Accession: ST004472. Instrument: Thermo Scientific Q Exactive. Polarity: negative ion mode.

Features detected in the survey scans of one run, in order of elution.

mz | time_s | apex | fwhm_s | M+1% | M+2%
216.830 | 690 | 1.1e5 | 14 | - | -
123.858 | 690 | 1.0e5 | 20 | - | -
215.997 | 690 | 9.2e4 | 13 | - | -
349.091 | 690 | 7.4e4 | 7 | - | -
96.977 | 690 | 6.9e4 | 27 | - | -
415.067 | 690 | 6.6e4 | 11 | - | -
354.086 | 690 | 6.5e4 | 8 | - | -
560.164 | 690 | 6.3e4 | 7 | - | -
425.123 | 690 | 5.4e4 | 20 | - | -
263.082 | 690 | 5.2e4 | 17 | - | -
214.833 | 692 | 3.4e5 | 14 | - | -
156.064 | 692 | 2.8e5 | 13 | - | -
379.112 | 692 | 2.5e5 | 7 | - | -
215.837 | 692 | 2.2e5 | 38 | - | -
258.083 | 692 | 2.0e5 | 17 | - | -
233.150 | 692 | 1.8e5 | 10 | - | -
221.800 | 692 | 1.7e5 | 14 | - | -
190.039 | 692 | 1.5e5 | 14 | - | -
103.957 | 692 | 1.3e5 | 43 | - | -
236.096 | 692 | 1.2e5 | 11 | - | -
331.118 | 692 | 1.0e5 | 10 | - | -
315.113 | 692 | 9.6e4 | 7 | - | -
319.127 | 692 | 9.3e4 | 13 | - | -
100.933 | 692 | 8.5e4 | 11 | - | -
121.014 | 692 | 7.9e4 | 21 | - | -
192.061 | 692 | 7.5e4 | 10 | - | -
398.123 | 692 | 7.5e4 | 14 | - | -
315.141 | 692 | 7.0e4 | 7 | - | -
379.091 | 692 | 6.7e4 | 13 | - | -
225.051 | 692 | 6.0e4 | 13 | - | -
250.145 | 692 | 5.1e4 | 19 | - | -
210.015 | 692 | 5.0e4 | 28 | - | -
212.834 | 693 | 4.7e5 | 13 | - | -
255.132 | 693 | 4.5e5 | 8 | 10 | -
274.061 | 693 | 3.5e5 | 20 | - | -
76.970 | 693 | 2.3e5 | 26 | - | -
210.999 | 693 | 2.1e5 | 36 | - | -
254.106 | 693 | 1.8e5 | 11 | - | -
205.867 | 693 | 1.3e5 | 14 | - | -
289.108 | 693 | 1.0e5 | 7 | - | -
217.836 | 693 | 1.0e5 | 21 | - | -
200.054 | 693 | 1.0e5 | 14 | - | -
123.945 | 693 | 1.0e5 | 24 | - | -
203.869 | 693 | 1.0e5 | 17 | - | -
534.151 | 693 | 7.8e4 | 8 | - | -
214.048 | 693 | 7.4e4 | 11 | - | -
123.858 | 693 | 6.2e4 | 21 | - | -
247.990 | 693 | 5.8e4 | 29 | - | -
170.082 | 693 | 5.6e4 | 24 | - | -
207.002 | 693 | 5.5e4 | 10 | - | -
251.067 | 693 | 5.5e4 | 17 | - | -
155.082 | 693 | 5.4e4 | 10 | - | -
157.050 | 693 | 5.2e4 | 41 | - | -
218.103 | 693 | 5.2e4 | 16 | - | -
80.917 | 693 | 5.0e4 | 47 | - | -
127.040 | 693 | 5.0e4 | 119 | - | -
200.023 | 693 | 4.9e4 | 10 | - | -
302.155 | 693 | 4.9e4 | 11 | - | -
327.181 | 693 | 4.7e4 | 14 | - | -
129.019 | 693 | 4.4e4 | 14 | - | -
352.213 | 693 | 4.1e4 | 21 | - | -
179.056 | 693 | 4.1e4 | 10 | - | -
135.894 | 695 | 2.0e5 | 26 | - | -
222.015 | 695 | 1.8e5 | 34 | - | -
99.926 | 695 | 1.4e5 | 29 | - | -
236.105 | 695 | 1.2e5 | 17 | - | -
238.067 | 695 | 1.1e5 | 14 | - | -
356.171 | 695 | 1.1e5 | 23 | - | -
92.928 | 695 | 1.1e5 | 19 | - | -
173.056 | 695 | 9.4e4 | 6 | - | -
132.900 | 695 | 8.8e4 | 27 | - | -
173.004 | 695 | 8.3e4 | 16 | - | -
280.077 | 695 | 7.1e4 | 11 | - | -
94.925 | 695 | 7.1e4 | 20 | - | -
137.892 | 695 | 7.0e4 | 26 | - | -
235.181 | 695 | 6.8e4 | 20 | - | -
371.111 | 695 | 6.3e4 | 11 | - | -
176.027 | 695 | 6.0e4 | 16 | - | -
192.911 | 695 | 5.9e4 | 22 | - | -
159.066 | 695 | 5.4e4 | 23 | - | -
295.125 | 695 | 5.2e4 | 11 | - | -
74.024 | 695 | 5.2e4 | 24 | - | -
110.025 | 695 | 4.7e4 | 28 | - | -
208.006 | 695 | 4.5e4 | 11 | - | -
125.035 | 695 | 4.4e4 | 34 | - | -
284.267 | 695 | 4.3e4 | 38 | - | -
220.971 | 695 | 4.1e4 | 13 | - | -
174.030 | 696 | 1.6e5 | 19 | - | -
95.980 | 696 | 9.6e4 | 30 | - | -
157.098 | 696 | 9.3e4 | 14 | - | -
139.043 | 696 | 6.5e4 | 13 | - | -
164.035 | 696 | 6.5e4 | 33 | - | -
176.983 | 696 | 5.6e4 | 13 | - | -
329.152 | 696 | 4.6e4 | 16 | - | -
356.064 | 696 | 4.4e4 | 33 | - | -
126.859 | 696 | 4.2e4 | 34 | - | -
177.030 | 696 | 4.1e4 | 14 | - | -
225.015 | 697 | 2.4e5 | 26 | - | -
171.066 | 697 | 2.2e5 | 13 | - | -
250.981 | 697 | 1.5e5 | 29 | - | -
127.076 | 697 | 1.1e5 | 10 | - | -
116.091 | 697 | 6.8e4 | 13 | - | -
290.037 | 697 | 5.1e4 | 16 | - | -
209.934 | 697 | 5.1e4 | 24 | - | -
210.931 | 699 | 1.9e5 | 23 | - | -
232.979 | 699 | 8.3e4 | 29 | - | -
78.919 | 699 | 4.9e4 | 31 | - | -
173.957 | 699 | 4.6e4 | 23 | - | -
286.912 | 700 | 8.2e4 | 17 | - | -
114.056 | 700 | 7.3e4 | 29 | - | -
232.924 | 700 | 6.0e4 | 17 | - | -
140.964 | 700 | 6.0e4 | 17 | - | -
314.053 | 700 | 6.0e4 | 21 | - | -
130.135 | 700 | 5.5e4 | 17 | - | -
224.056 | 702 | 6.0e4 | 12 | - | -
154.947 | 703 | 3.0e5 | 27 | - | -
201.049 | 703 | 7.4e4 | 16 | - | -
139.999 | 703 | 5.1e4 | 9 | - | -
99.006 | 705 | 3.0e5 | 33 | - | -
195.906 | 705 | 1.0e5 | 29 | - | -
165.019 | 706 | 2.7e5 | 13 | - | -
313.931 | 706 | 1.2e5 | 16 | - | -
204.970 | 706 | 8.3e4 | 19 | - | -
272.883 | 706 | 7.4e4 | 14 | - | -
188.905 | 706 | 6.8e4 | 31 | - | -
193.911 | 706 | 4.7e4 | 23 | - | -
278.000 | 708 | 2.5e5 | 30 | - | -
236.953 | 708 | 2.1e5 | 29 | - | -
181.009 | 708 | 1.3e5 | 20 | - | -
187.097 | 708 | 9.8e4 | 10 | - | -
256.995 | 708 | 6.5e4 | 16 | - | -
252.978 | 708 | 5.4e4 | 29 | - | -
246.981 | 708 | 4.3e4 | 27 | - | -
196.994 | 709 | 1.9e5 | 23 | - | -
143.991 | 709 | 6.6e4 | 24 | - | -
347.140 | 710 | 9.1e4 | 7 | - | -
320.047 | 710 | 7.6e4 | 12 | - | -
348.139 | 712 | 3.2e5 | 11 | 12 | -
148.906 | 712 | 7.5e4 | 13 | - | -
326.049 | 712 | 5.2e4 | 6 | - | -
116.972 | 713 | 1.6e5 | 26 | - | -
312.988 | 713 | 1.2e5 | 16 | - | -
160.089 | 713 | 1.1e5 | 18 | - | -
248.195 | 713 | 9.6e4 | 7 | - | -
223.154 | 713 | 5.4e4 | 6 | - | -
184.995 | 715 | 3.4e5 | 6 | - | -
285.001 | 715 | 2.2e5 | 7 | - | -
247.946 | 715 | 1.8e5 | 13 | - | -
148.051 | 715 | 1.2e5 | 4 | - | -
283.141 | 715 | 9.4e4 | 10 | - | -
240.155 | 715 | 4.1e4 | 14 | - | -
299.006 | 716 | 1.3e5 | 21 | - | -
207.058 | 716 | 9.2e4 | 15 | - | -
475.133 | 716 | 9.0e4 | 11 | - | -
407.136 | 716 | 7.5e4 | 24 | - | -
469.224 | 716 | 6.5e4 | 13 | - | -
158.033 | 716 | 4.4e4 | 10 | - | -
197.093 | 716 | 4.3e4 | 9 | - | -
72.993 | 718 | 4.3e5 | 10 | - | -
470.227 | 718 | 2.9e5 | 15 | - | -
185.154 | 718 | 2.3e5 | 29 | - | -
158.939 | 718 | 1.7e5 | 14 | - | -
116.032 | 718 | 1.6e5 | 18 | - | -
382.145 | 718 | 1.1e5 | 29 | - | -
196.025 | 718 | 5.6e4 | 24 | - | -
425.068 | 718 | 5.1e4 | 13 | - | -
224.056 | 718 | 4.6e4 | 7 | - | -
331.097 | 718 | 4.2e4 | 13 | - | -
87.027 | 719 | 3.9e5 | 6 | - | -
145.030 | 719 | 1.0e5 | 10 | - | -
303.158 | 719 | 6.9e4 | 15 | - | -
267.000 | 719 | 6.8e4 | 14 | - | -
227.005 | 719 | 4.7e4 | 48 | - | -
76.039 | 720 | 4.0e5 | 6 | - | -
220.153 | 720 | 5.4e4 | 7 | - | -
409.103 | 720 | 5.0e4 | 13 | - | -
140.964 | 720 | 4.6e4 | 11 | - | -
219.046 | 722 | 2.2e5 | 24 | - | -
214.833 | 722 | 2.0e5 | 29 | - | -
91.058 | 722 | 1.7e5 | 6 | - | -
350.155 | 722 | 1.1e5 | 15 | - | -
301.152 | 722 | 1.1e5 | 13 | - | -
258.073 | 722 | 6.5e4 | 15 | - | -
210.076 | 722 | 6.2e4 | 10 | - | -
118.082 | 723 | 4.3e5 | 11 | - | -
103.022 | 723 | 3.6e5 | 8 | - | -
123.004 | 723 | 3.6e5 | 8 | - | -
250.076 | 723 | 3.4e5 | 31 | - | -
219.009 | 723 | 3.2e5 | 24 | - | -
105.072 | 723 | 2.9e5 | 25 | - | -
184.152 | 723 | 2.4e5 | 24 | - | -
149.112 | 723 | 2.1e5 | 24 | - | -
225.054 | 723 | 2.1e5 | 22 | - | -
371.386 | 723 | 2.0e5 | 22 | - | -
365.146 | 723 | 1.7e5 | 18 | - | -
113.024 | 723 | 1.5e5 | 25 | - | -
289.050 | 723 | 1.2e5 | 17 | - | -
136.024 | 723 | 1.1e5 | 15 | - | -
174.037 | 723 | 9.9e4 | 35 | - | -
402.107 | 723 | 7.8e4 | 28 | - | -
281.037 | 723 | 7.2e4 | 29 | - | -
273.103 | 723 | 5.7e4 | 11 | - | -
403.086 | 723 | 5.2e4 | 7 | - | -
261.092 | 725 | 1.6e5 | 19 | - | -
205.051 | 725 | 1.2e5 | 35 | - | -
246.065 | 725 | 8.7e4 | 10 | - | -
89.069 | 725 | 6.9e4 | 21 | - | -
484.243 | 725 | 6.7e4 | 24 | - | -
397.156 | 725 | 6.5e4 | 8 | - | -
567.232 | 725 | 6.3e4 | 10 | - | -
251.097 | 725 | 6.1e4 | 19 | - | -
110.045 | 726 | 4.6e5 | 8 | - | -
479.259 | 726 | 3.9e5 | 28 | - | -
196.061 | 726 | 3.4e5 | 31 | - | -
212.834 | 726 | 2.5e5 | 28 | - | -
148.997 | 726 | 2.5e5 | 8 | - | -
281.107 | 726 | 2.5e5 | 24 | - | -
334.127 | 726 | 2.3e5 | 18 | - | -
247.947 | 726 | 1.8e5 | 25 | - | -
401.115 | 726 | 1.5e5 | 15 | - | -
343.065 | 726 | 1.5e5 | 31 | - | -
185.039 | 726 | 1.2e5 | 10 | - | -
156.066 | 726 | 1.0e5 | 21 | - | -
201.071 | 726 | 1.0e5 | 8 | - | -
219.175 | 726 | 9.4e4 | 18 | - | -
168.066 | 726 | 8.4e4 | 17 | - | -
185.031 | 726 | 8.4e4 | 7 | - | -
343.074 | 726 | 7.9e4 | 8 | - | -
265.002 | 726 | 7.1e4 | 20 | - | -
154.123 | 726 | 7.0e4 | 21 | - | -
92.025 | 726 | 6.9e4 | 24 | - | -
377.079 | 726 | 6.5e4 | 11 | - | -
373.125 | 726 | 6.5e4 | 11 | - | -
326.097 | 726 | 6.3e4 | 14 | - | -
120.057 | 727 | 4.7e5 | 21 | - | -
377.145 | 727 | 4.6e5 | 29 | - | -
117.033 | 727 | 4.3e5 | 18 | - | -
166.996 | 727 | 4.0e5 | 8 | - | -
369.153 | 727 | 3.7e5 | 17 | - | -
267.079 | 727 | 3.4e5 | 36 | - | -
232.076 | 727 | 2.7e5 | 21 | - | -
222.943 | 727 | 2.2e5 | 18 | - | -
413.116 | 727 | 1.7e5 | 21 | - | -
119.035 | 727 | 1.5e5 | 25 | - | -
222.057 | 727 | 1.2e5 | 20 | - | -
215.033 | 727 | 1.1e5 | 26 | - | -
287.090 | 727 | 1.1e5 | 25 | - | -
243.972 | 727 | 9.1e4 | 18 | - | -
116.025 | 727 | 9.1e4 | 10 | - | -
402.161 | 727 | 8.1e4 | 21 | - | -
161.045 | 727 | 7.7e4 | 15 | - | -
279.058 | 727 | 7.3e4 | 10 | - | -
91.058 | 729 | 3.0e5 | 8 | - | -
228.082 | 729 | 2.0e5 | 21 | - | -
327.088 | 729 | 1.7e5 | 28 | - | -
71.013 | 729 | 1.2e5 | 18 | - | -
136.102 | 729 | 1.1e5 | 19 | - | -
136.001 | 729 | 1.1e5 | 13 | - | -
248.197 | 729 | 1.1e5 | 11 | - | -
221.154 | 729 | 1.1e5 | 27 | - | -
214.072 | 729 | 1.1e5 | 27 | - | -
249.068 | 729 | 1.0e5 | 22 | - | -
116.112 | 729 | 9.2e4 | 10 | - | -
181.054 | 729 | 9.0e4 | 30 | - | -
147.048 | 729 | 9.0e4 | 8 | - | -
379.383 | 729 | 8.1e4 | 10 | - | -
89.070 | 729 | 6.2e4 | 15 | - | -
118.082 | 730 | 4.6e5 | 12 | - | -
123.092 | 730 | 4.1e5 | 18 | - | -
167.135 | 730 | 3.6e5 | 17 | - | -
105.072 | 730 | 3.1e5 | 8 | - | -
184.153 | 730 | 2.4e5 | 12 | - | -
149.113 | 730 | 2.3e5 | 11 | - | -
371.390 | 730 | 2.1e5 | 11 | - | -
151.059 | 730 | 2.1e5 | 22 | - | -
223.157 | 730 | 1.8e5 | 10 | - | -
156.027 | 730 | 1.6e5 | 42 | - | -
116.035 | 730 | 1.0e5 | 6 | - | -
138.067 | 730 | 9.8e4 | 11 | - | -
154.124 | 730 | 7.6e4 | 7 | - | -
283.053 | 730 | 7.4e4 | 10 | - | -
244.215 | 730 | 6.4e4 | 22 | - | -
243.090 | 731 | 3.3e5 | 19 | - | -
316.171 | 731 | 3.1e5 | 21 | - | -
121.032 | 731 | 1.8e5 | 21 | - | -
453.162 | 731 | 1.5e5 | 26 | - | -
116.034 | 731 | 1.0e5 | 14 | - | -
308.128 | 731 | 9.3e4 | 14 | - | -
275.108 | 731 | 9.3e4 | 18 | - | -
331.182 | 731 | 9.2e4 | 12 | - | -
143.023 | 733 | 3.4e5 | 41 | - | -
104.062 | 733 | 3.2e5 | 21 | - | -
186.077 | 733 | 2.9e5 | 19 | - | -
370.931 | 733 | 2.7e5 | 12 | - | -
88.039 | 733 | 2.5e5 | 18 | - | -
229.066 | 733 | 2.4e5 | 17 | - | -
239.077 | 733 | 2.1e5 | 19 | - | -
277.087 | 733 | 1.7e5 | 25 | - | -
99.027 | 733 | 1.7e5 | 21 | - | -
76.028 | 733 | 1.6e5 | 18 | - | -
130.041 | 733 | 1.5e5 | 19 | - | -
278.118 | 733 | 1.4e5 | 18 | - | -
430.177 | 733 | 1.3e5 | 15 | - | -
165.059 | 733 | 1.1e5 | 12 | - | -
230.078 | 733 | 1.1e5 | 17 | - | -
307.113 | 733 | 1.1e5 | 18 | - | -
168.069 | 733 | 9.6e4 | 17 | - | -
182.066 | 733 | 8.5e4 | 15 | - | -
153.059 | 734 | 4.6e5 | 19 | - | -
77.015 | 734 | 3.7e5 | 31 | - | -
86.051 | 734 | 2.1e5 | 18 | - | -
564.224 | 734 | 2.1e5 | 13 | - | -
107.042 | 734 | 1.6e5 | 18 | - | -
211.072 | 734 | 1.6e5 | 25 | - | -
203.869 | 734 | 1.5e5 | 29 | - | -
365.139 | 734 | 1.2e5 | 18 | - | -
378.909 | 734 | 1.2e5 | 25 | - | -
222.059 | 734 | 1.0e5 | 19 | - | -
205.867 | 734 | 1.0e5 | 20 | - | -
138.056 | 734 | 9.9e4 | 12 | - | -
372.160 | 734 | 9.0e4 | 11 | - | -
270.092 | 734 | 8.8e4 | 18 | - | -
147.039 | 734 | 6.5e4 | 64 | - | -
103.031 | 734 | 4.1e4 | 18 | - | -
123.091 | 736 | 3.2e5 | 19 | - | -
212.068 | 736 | 2.7e5 | 23 | - | -
167.133 | 736 | 2.7e5 | 8 | - | -
243.082 | 736 | 1.6e5 | 25 | - | -
317.117 | 736 | 1.5e5 | 21 | - | -
152.055 | 736 | 1.4e5 | 25 | - | -
201.071 | 736 | 1.2e5 | 14 | - | -
232.013 | 736 | 9.2e4 | 24 | - | -
92.024 | 736 | 8.2e4 | 14 | - | -
480.262 | 736 | 7.3e4 | 24 | - | -
90.046 | 736 | 6.9e4 | 25 | - | -
222.054 | 736 | 6.1e4 | 28 | - | -
226.083 | 736 | 5.5e4 | 7 | - | -
547.847 | 736 | 5.3e4 | 18 | - | -
181.035 | 736 | 5.0e4 | 20 | - | -
166.051 | 736 | 4.5e4 | 21 | - | -
74.003 | 737 | 4.2e5 | 11 | - | -
564.233 | 737 | 1.8e5 | 13 | - | -
159.077 | 737 | 1.1e5 | 22 | - | -
90.028 | 737 | 8.3e4 | 10 | - | -
245.054 | 737 | 7.1e4 | 15 | - | -
395.105 | 737 | 5.8e4 | 18 | - | -
106.013 | 737 | 5.4e4 | 4 | - | -
244.976 | 738 | 4.7e5 | 4 | - | -
72.993 | 738 | 4.1e5 | 16 | - | -
381.149 | 738 | 3.7e5 | 25 | - | -
220.949 | 738 | 3.7e5 | 7 | - | -
183.060 | 738 | 2.7e5 | 28 | - | -
166.998 | 738 | 1.8e5 | 7 | - | -
379.379 | 738 | 1.1e5 | 14 | - | -
93.034 | 738 | 7.4e4 | 152 | - | -
87.020 | 738 | 6.7e4 | 85 | - | -
216.830 | 738 | 5.7e4 | 17 | - | -
213.186 | 738 | 4.4e4 | 48 | - | -
165.019 | 740 | 2.6e5 | 10 | - | -
152.046 | 740 | 1.2e5 | 30 | - | -
134.036 | 740 | 9.0e4 | 31 | - | -
74.015 | 740 | 6.7e4 | 32 | - | -
219.175 | 740 | 6.2e4 | 49 | - | -
130.134 | 740 | 4.9e4 | 30 | - | -
158.082 | 740 | 4.9e4 | 121 | - | -
400.155 | 740 | 4.8e4 | 11 | - | -
166.026 | 740 | 4.7e4 | 21 | - | -
144.066 | 740 | 4.2e4 | 39 | - | -
567.233 | 740 | 4.2e4 | 8 | - | -
227.087 | 741 | 3.8e5 | 50 | - | -
377.139 | 741 | 1.4e5 | 28 | - | -
262.123 | 741 | 1.4e5 | 10 | - | -
322.144 | 741 | 1.1e5 | 10 | - | -
256.236 | 741 | 9.4e4 | 42 | - | -
137.027 | 741 | 8.4e4 | 28 | - | -
85.029 | 741 | 6.3e4 | 68 | - | -
150.002 | 741 | 6.0e4 | 139 | - | -
196.073 | 741 | 5.9e4 | 85 | - | -
305.023 | 741 | 5.7e4 | 38 | - | -
165.050 | 741 | 5.6e4 | 35 | - | -
185.158 | 743 | 3.1e5 | 13 | - | -
197.040 | 743 | 1.6e5 | 23 | - | -
393.141 | 743 | 1.4e5 | 36 | - | -
134.866 | 743 | 1.2e5 | 21 | - | -
298.099 | 743 | 1.1e5 | 9 | - | -
108.029 | 743 | 9.0e4 | 30 | - | -
136.863 | 743 | 7.1e4 | 29 | - | -
331.097 | 743 | 5.9e4 | 10 | - | -
183.005 | 743 | 4.5e4 | 43 | - | -
184.995 | 744 | 4.4e5 | 7 | - | -
244.113 | 744 | 3.4e5 | 20 | - | -
289.050 | 744 | 1.6e5 | 11 | - | -
168.041 | 744 | 8.7e4 | 28 | - | -
207.058 | 744 | 6.8e4 | 21 | - | -
425.068 | 744 | 4.4e4 | 14 | - | -
158.033 | 744 | 4.3e4 | 14 | - | -
475.133 | 745 | 7.2e4 | 10 | - | -
141.070 | 745 | 7.0e4 | 20 | - | -
377.130 | 745 | 6.7e4 | 10 | - | -
155.027 | 745 | 5.0e4 | 187 | - | -
